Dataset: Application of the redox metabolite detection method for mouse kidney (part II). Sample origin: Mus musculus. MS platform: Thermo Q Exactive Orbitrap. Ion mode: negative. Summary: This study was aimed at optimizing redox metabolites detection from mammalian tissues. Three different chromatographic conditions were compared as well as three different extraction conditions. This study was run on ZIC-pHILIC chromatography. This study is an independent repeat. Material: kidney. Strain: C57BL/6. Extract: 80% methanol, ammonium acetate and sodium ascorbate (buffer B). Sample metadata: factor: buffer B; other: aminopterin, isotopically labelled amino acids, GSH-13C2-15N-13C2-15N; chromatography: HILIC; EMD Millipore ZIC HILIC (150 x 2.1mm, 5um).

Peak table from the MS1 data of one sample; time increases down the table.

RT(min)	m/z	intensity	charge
1.45	319.899	4.8e4	-
1.48	72.993	4.8e4	-
1.48	111.045	4.6e4	-
1.50	114.936	1.9e5	-
1.50	234.872	4.8e4	-
1.53	116.960	3.3e5	-
1.53	105.936	2.3e5	-
1.53	232.925	9.5e4	-
1.53	334.896	5.7e4	-
1.53	173.958	5.4e4	-
1.55	96.977	2.7e5	-
1.55	146.966	1.2e5	-
1.55	156.943	8.2e4	-
1.58	169.087	8.9e4	-
1.58	115.004	5.8e4	-
1.60	360.888	7.6e4	-
1.65	156.943	7.6e4	-
1.65	235.954	6.1e4	-
1.68	86.000	1.2e5	-
1.70	107.934	1.2e5	-
1.70	125.900	8.2e4	-
1.70	476.272	5.2e4	-
1.70	616.366	4.7e4	2
1.72	592.364	1.8e5	2
1.73	795.520	1.0e5	-
1.73	605.371	6.8e4	-
1.73	485.751	6.5e4	-
1.73	485.250	6.2e4	-
1.75	786.536	4.1e5	1
1.75	776.503	4.0e5	1
1.75	462.257	3.6e5	2
1.75	771.522	3.3e5	-
1.75	819.521	3.2e5	1
1.75	473.310	3.0e5	1
1.75	461.249	2.7e5	2
1.75	585.435	2.6e5	1
1.75	402.746	2.5e5	2
1.75	778.519	2.4e5	-
1.75	833.521	2.3e5	-
1.75	721.506	2.1e5	-
1.75	841.508	2.0e5	1
1.75	769.507	1.9e5	-
1.75	793.507	1.9e5	-
1.75	770.515	1.8e5	-
1.75	394.271	1.4e5	-
1.75	788.553	1.4e5	-
1.75	758.503	1.3e5	-
1.75	83.060	1.2e5	-
1.75	90.062	1.2e5	-
1.75	90.060	1.0e5	-
1.75	379.753	1.0e5	-
1.75	94.993	9.4e4	-
1.75	83.059	9.4e4	-
1.75	474.256	9.4e4	2
1.75	475.265	8.6e4	2
1.75	693.476	4.8e4	-
1.75	83.172	4.8e4	-
1.75	463.288	4.7e4	-
1.75	791.493	4.7e4	-
1.75	473.751	4.6e4	-
1.77	403.753	2.0e5	2
1.77	627.501	5.9e4	-
1.78	392.761	3.1e5	2
1.78	861.555	2.3e5	1
1.78	832.516	1.8e5	-
1.78	760.520	1.6e5	-
1.78	98.398	1.1e5	-
1.78	415.753	8.8e4	2
1.78	98.396	8.5e4	-
1.78	486.759	7.4e4	2
1.78	365.343	6.8e4	-
1.78	244.985	6.5e4	-
1.78	389.216	6.1e4	-
1.78	98.508	5.8e4	-
1.78	445.278	5.8e4	-
1.78	486.256	5.7e4	-
1.78	529.372	5.4e4	-
1.78	599.450	5.2e4	-
1.78	90.172	5.2e4	-
1.78	397.753	4.8e4	-
1.80	772.532	3.7e5	-
1.80	96.977	3.3e5	-
1.80	791.547	1.7e5	-
1.80	353.201	1.2e5	-
1.80	227.071	1.1e5	-
1.80	457.278	9.1e4	-
1.80	741.531	8.7e4	-
1.80	378.746	8.2e4	-
1.80	403.232	7.6e4	-
1.80	780.487	7.2e4	-
1.80	239.129	6.8e4	-
1.80	406.266	6.3e4	-
1.80	618.586	5.2e4	-
1.80	417.248	4.9e4	-
1.80	386.237	4.7e4	-
1.83	739.514	4.2e5	-
1.83	536.505	3.3e5	1
1.83	330.252	2.8e5	-
1.83	890.560	1.9e5	1
1.83	96.287	1.2e5	-
1.83	298.156	1.0e5	-
1.83	153.992	1.0e5	-
1.83	489.277	8.9e4	-
1.83	333.153	7.8e4	-
1.83	250.153	5.9e4	-
1.83	362.237	5.8e4	-
1.85	894.591	3.9e5	1
1.85	331.264	3.4e5	1
1.85	892.575	2.6e5	-
1.85	878.597	2.6e5	1
1.85	840.545	1.7e5	-
1.85	305.240	1.7e5	-
1.85	850.565	1.6e5	-
1.85	825.551	1.1e5	-
1.85	295.264	9.5e4	-
1.85	300.262	7.9e4	-
1.85	137.024	7.9e4	-
1.85	337.311	7.8e4	-
1.85	279.248	7.2e4	-
1.85	388.253	6.6e4	-
1.85	339.327	5.9e4	-
1.85	93.620	5.6e4	-
1.87	309.174	2.3e5	-
1.87	310.283	2.7e5	-
1.87	342.247	2.7e5	-
1.87	740.525	2.7e5	-
1.87	816.543	1.7e5	-
1.87	736.495	1.7e5	-
1.87	555.274	1.5e5	-
1.87	300.939	1.4e5	-
1.87	297.280	1.1e5	-
1.87	644.600	1.0e5	1
1.87	313.164	9.7e4	-
1.87	397.227	9.7e4	-
1.87	96.286	9.6e4	-
1.87	94.732	9.6e4	-
1.87	325.275	9.5e4	-
1.87	509.288	8.1e4	-
1.87	343.228	7.3e4	-
1.87	355.264	7.2e4	-
1.87	337.205	7.1e4	-
1.87	325.217	6.5e4	-
1.87	94.845	6.0e4	-
1.87	319.228	5.8e4	-
1.87	220.147	5.2e4	-
1.87	251.165	5.1e4	-
1.90	790.542	3.6e5	-
1.90	239.060	3.3e5	-
1.90	299.259	2.6e5	-
1.90	242.221	2.2e5	-
1.90	313.078	2.1e5	-
1.90	295.228	1.9e5	-
1.90	714.511	1.7e5	-
1.90	273.186	1.5e5	-
1.90	275.202	1.4e5	-
1.90	826.562	1.3e5	-
1.90	299.946	1.2e5	-
1.90	483.272	1.0e5	-
1.90	251.129	1.0e5	-
1.90	94.734	9.5e4	-
1.90	507.273	9.4e4	-
1.90	359.223	9.2e4	-
1.90	226.189	8.6e4	-
1.90	697.484	8.2e4	-
1.90	698.486	6.9e4	-
1.90	673.484	6.9e4	-
1.90	294.207	6.8e4	-
1.90	90.953	6.7e4	-
1.90	248.080	6.4e4	-
1.90	699.498	6.3e4	-
1.90	695.469	6.3e4	-
1.90	646.616	6.0e4	-
1.92	671.467	6.3e4	-
1.92	371.067	6.2e4	-
1.92	130.931	3.7e5	-
1.92	251.201	3.0e5	-
1.92	792.545	2.5e5	-
1.92	896.604	1.3e5	-
1.92	249.186	1.3e5	-
1.92	268.236	1.0e5	-
1.92	265.217	9.8e4	-
1.92	284.258	8.5e4	-
1.92	344.154	7.5e4	-
1.92	390.240	7.3e4	-
1.92	285.222	7.0e4	-
1.94	235.170	2.1e5	-
1.95	297.244	3.4e5	1
1.95	114.936	2.4e5	-
1.95	255.219	2.1e5	-
1.95	132.929	1.7e5	-
1.95	822.581	1.5e5	-
1.95	621.306	1.5e5	-
1.95	213.186	1.3e5	-
1.95	223.028	1.2e5	-
1.95	838.566	1.2e5	-
1.95	525.302	9.5e4	-
1.95	239.202	9.0e4	-
1.95	224.083	8.7e4	-
1.95	254.184	8.6e4	-
1.95	269.212	7.8e4	-
